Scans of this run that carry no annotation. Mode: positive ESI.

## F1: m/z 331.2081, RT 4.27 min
mass|RelativeIntensity
93.071|25
97.066|27
130.069|26
131.050|35
133.098|32
156.080|29
204.066|27
225.088|37
255.112|29
267.101|65
271.064|37
312.255|38
329.193|116
331.209|1000

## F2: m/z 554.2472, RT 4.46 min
mass|RelativeIntensity
86.098|56
120.082|36
136.078|31
180.103|41
500.207|46
518.231|58
519.228|42
534.222|32
536.236|175
537.236|72
551.294|67
551.323|67
552.305|58
554.246|1000

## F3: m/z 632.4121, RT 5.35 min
mass|RelativeIntensity
147.115|51
159.116|75
337.251|67
355.263|457
356.266|105
373.274|174
410.260|53
429.231|164
445.224|88
447.241|359
448.248|91
463.236|72
465.253|154
632.414|1000

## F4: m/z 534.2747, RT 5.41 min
mass|RelativeIntensity
411.216|75
429.231|179
447.241|702
448.248|171
463.235|88
465.251|1000
466.257|350
481.248|58
483.262|229
484.266|92
493.245|97
511.259|217
512.260|80
531.360|77

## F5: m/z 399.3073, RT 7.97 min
mass|RelativeIntensity
319.196|51
337.205|137
369.236|34
399.308|1000

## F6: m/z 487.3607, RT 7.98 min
mass|RelativeIntensity
487.276|48
487.359|1000

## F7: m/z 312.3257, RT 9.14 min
mass|RelativeIntensity
88.077|121
312.326|1000

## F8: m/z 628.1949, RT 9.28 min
mass|RelativeIntensity
73.049|128
223.063|540
225.042|217
266.999|193
281.051|229
285.010|295
299.063|402
300.063|131
355.069|1000
356.070|293
357.067|243
359.028|160
371.101|192
429.089|123

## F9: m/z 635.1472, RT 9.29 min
mass|RelativeIntensity
158.962|57
357.071|44
358.064|59
359.075|53
633.149|1000
635.149|338

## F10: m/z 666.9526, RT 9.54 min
mass|RelativeIntensity
87.043|1000
117.090|221
200.118|216
417.253|192
646.897|194
646.931|279

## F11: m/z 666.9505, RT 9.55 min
mass|RelativeIntensity
87.044|1000
203.128|219
475.290|173
646.918|366
647.441|204
663.442|195

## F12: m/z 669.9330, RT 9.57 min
mass|RelativeIntensity
87.044|147
646.436|129
669.935|1000

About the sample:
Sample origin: Mus musculus
Instrument: maXis
Preparation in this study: C18 reversed-phase UHPLC, Bruker maXis Impact QTOF, positive polarity LC-MS/MS.
Method: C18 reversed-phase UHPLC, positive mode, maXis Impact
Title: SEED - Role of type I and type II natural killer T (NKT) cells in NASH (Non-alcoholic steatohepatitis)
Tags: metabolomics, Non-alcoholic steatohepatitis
